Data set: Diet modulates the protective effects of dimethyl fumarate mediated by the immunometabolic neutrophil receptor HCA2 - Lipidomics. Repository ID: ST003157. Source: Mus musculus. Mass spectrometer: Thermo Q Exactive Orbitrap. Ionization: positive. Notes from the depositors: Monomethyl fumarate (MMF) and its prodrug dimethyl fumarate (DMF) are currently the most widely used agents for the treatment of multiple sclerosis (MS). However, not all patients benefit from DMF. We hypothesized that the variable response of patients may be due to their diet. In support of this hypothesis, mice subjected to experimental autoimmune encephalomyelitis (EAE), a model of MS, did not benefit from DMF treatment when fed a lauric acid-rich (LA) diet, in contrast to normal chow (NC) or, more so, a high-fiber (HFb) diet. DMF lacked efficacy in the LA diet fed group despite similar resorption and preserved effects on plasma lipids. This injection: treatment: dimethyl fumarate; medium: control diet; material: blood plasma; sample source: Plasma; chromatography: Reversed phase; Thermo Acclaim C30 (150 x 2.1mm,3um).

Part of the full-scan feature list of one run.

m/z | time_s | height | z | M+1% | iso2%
1503.8781 | 837 | 2.0e5 | 2 | 189 | -
813.6852 | 838 | 4.8e6 | 1 | 45 | 11
717.5428 | 838 | 2.4e5 | 1 | 54 | -
918.6961 | 838 | 2.3e5 | 1 | 58 | -
691.5296 | 841 | 9.2e5 | 1 | 46 | -
944.7125 | 841 | 3.3e5 | 1 | 61 | 20
649.5178 | 841 | 2.8e5 | 1 | 41 | -
667.5285 | 843 | 1.6e6 | 1 | 44 | 11
1010.7236 | 843 | 1.2e6 | 1 | 73 | 25
629.5129 | 843 | 6.5e5 | 1 | 42 | -
662.5733 | 843 | 3.6e5 | - | - | -
780.5926 | 844 | 4.6e6 | 1 | 49 | 11
776.6186 | 844 | 2.9e6 | 1 | 48 | 14
693.5444 | 844 | 2.2e6 | 1 | 46 | 13
830.6075 | 844 | 1.6e6 | 1 | 55 | -
802.5769 | 844 | 1.0e6 | 1 | 49 | -
805.6803 | 844 | 9.1e5 | 1 | 54 | 16
824.5565 | 844 | 7.6e5 | 1 | 44 | -
688.5892 | 844 | 5.8e5 | 1 | 62 | 20
772.5876 | 844 | 4.5e5 | 1 | 43 | -
798.6004 | 844 | 4.2e5 | 1 | 47 | -
671.5625 | 844 | 4.0e5 | 1 | 50 | -
852.5897 | 844 | 3.6e5 | 1 | 70 | -
892.5437 | 844 | 3.3e5 | 1 | 50 | -
874.5759 | 844 | 3.0e5 | 1 | 56 | -
655.5289 | 844 | 2.8e5 | 1 | 43 | 24
960.5318 | 844 | 2.7e5 | 1 | 54 | -
533.4572 | 844 | 2.2e5 | 1 | 43 | -
709.5183 | 844 | 2.2e5 | 1 | 53 | -
591.5722 | 844 | 1.9e5 | 1 | 46 | -
874.6697 | 847 | 2.6e6 | 1 | 58 | -
829.6820 | 847 | 1.0e6 | 1 | 54 | -
826.6598 | 847 | 6.5e5 | 1 | 56 | -
896.6522 | 847 | 4.7e5 | 1 | 55 | -
773.6555 | 849 | 7.3e6 | 1 | 50 | 13
795.6377 | 849 | 1.6e6 | 1 | 48 | 12
768.5923 | 849 | 8.3e5 | 1 | 46 | -
656.6204 | 849 | 4.1e5 | 1 | 46 | -
786.6386 | 849 | 3.8e5 | 1 | 42 | -
809.6809 | 852 | 2.3e5 | - | - | -
506.5304 | 854 | 2.7e5 | 1 | 40 | -
802.6332 | 856 | 1.0e7 | 1 | 50 | 13
840.6491 | 856 | 2.9e6 | 1 | 57 | 14
826.5732 | 856 | 2.7e6 | 1 | 50 | -
848.5566 | 856 | 2.0e6 | 1 | 50 | -
825.6860 | 856 | 1.5e6 | 1 | 59 | 15
824.6159 | 856 | 1.4e6 | 1 | 39 | -
663.5721 | 856 | 8.9e5 | 1 | 48 | -
916.5425 | 856 | 8.7e5 | 1 | 63 | 16
984.5304 | 856 | 6.7e5 | 1 | 55 | 17
892.6028 | 856 | 4.3e5 | 1 | 51 | -
864.6493 | 856 | 3.6e5 | 1 | 60 | -
1052.5174 | 856 | 3.2e5 | 1 | 57 | -
1120.5051 | 856 | 2.3e5 | 1 | 54 | -
933.5336 | 856 | 2.2e5 | 1 | 48 | -
1171.7822 | 856 | 2.1e5 | 1 | 59 | -
866.6632 | 859 | 5.7e6 | 1 | 55 | 19
870.6349 | 859 | 2.5e6 | 1 | 51 | -
888.6458 | 859 | 7.3e5 | - | - | -
862.5927 | 859 | 6.5e5 | 1 | 40 | -
840.6111 | 859 | 5.8e5 | 1 | 56 | -
884.5746 | 859 | 4.6e5 | 1 | 55 | -
878.6613 | 859 | 3.7e5 | 1 | 61 | -
938.6221 | 859 | 3.7e5 | 1 | 62 | -
862.6310 | 859 | 3.6e5 | - | - | -
860.2722 | 859 | 2.7e5 | - | - | -
853.6808 | 859 | 2.3e5 | - | - | -
952.5633 | 859 | 2.2e5 | 1 | 46 | -
815.2149 | 859 | 2.1e5 | 1 | 75 | 94
890.6546 | 859 | 2.0e5 | - | - | -
818.6440 | 860 | 1.5e6 | 1 | 57 | 18
831.6953 | 860 | 6.5e5 | - | - | -
857.6374 | 860 | 5.5e5 | 1 | 58 | 20
875.2652 | 860 | 4.2e5 | 1 | 52 | -
778.6557 | 860 | 4.0e5 | 1 | 45 | -
873.2667 | 860 | 4.0e5 | - | - | -
874.2653 | 860 | 3.9e5 | - | - | -
968.7101 | 860 | 3.7e5 | 1 | 60 | -
956.6335 | 860 | 2.1e5 | - | - | -
862.2713 | 860 | 2.0e5 | - | - | -
1203.8066 | 863 | 3.1e5 | 1 | 73 | -
796.6691 | 863 | 2.4e5 | 1 | 75 | -
666.6388 | 865 | 1.0e6 | 1 | 47 | -
828.6921 | 865 | 9.3e5 | 1 | 48 | -
803.6660 | 865 | 4.9e5 | 1 | 57 | -
648.6281 | 865 | 2.0e5 | 1 | 61 | -
822.6352 | 868 | 9.0e6 | 1 | 56 | -
1083.9283 | 868 | 6.1e6 | 1 | 79 | 31
641.5864 | 868 | 2.5e6 | 1 | 47 | 14
900.6833 | 868 | 1.4e6 | 1 | 53 | 20
832.6204 | 868 | 1.1e6 | 1 | 56 | -
844.6179 | 868 | 8.6e5 | 1 | 58 | -
548.5605 | 868 | 7.3e5 | - | - | -
1181.8237 | 868 | 4.8e5 | 1 | 63 | -
894.5560 | 868 | 3.8e5 | 1 | 51 | -
936.7035 | 868 | 3.6e5 | - | - | -
690.5076 | 868 | 3.0e5 | 1 | 42 | -
962.5423 | 868 | 2.7e5 | - | - | -
531.4768 | 870 | 1.0e7 | 1 | 35 | 7
569.4320 | 870 | 9.7e6 | 1 | 38 | 9
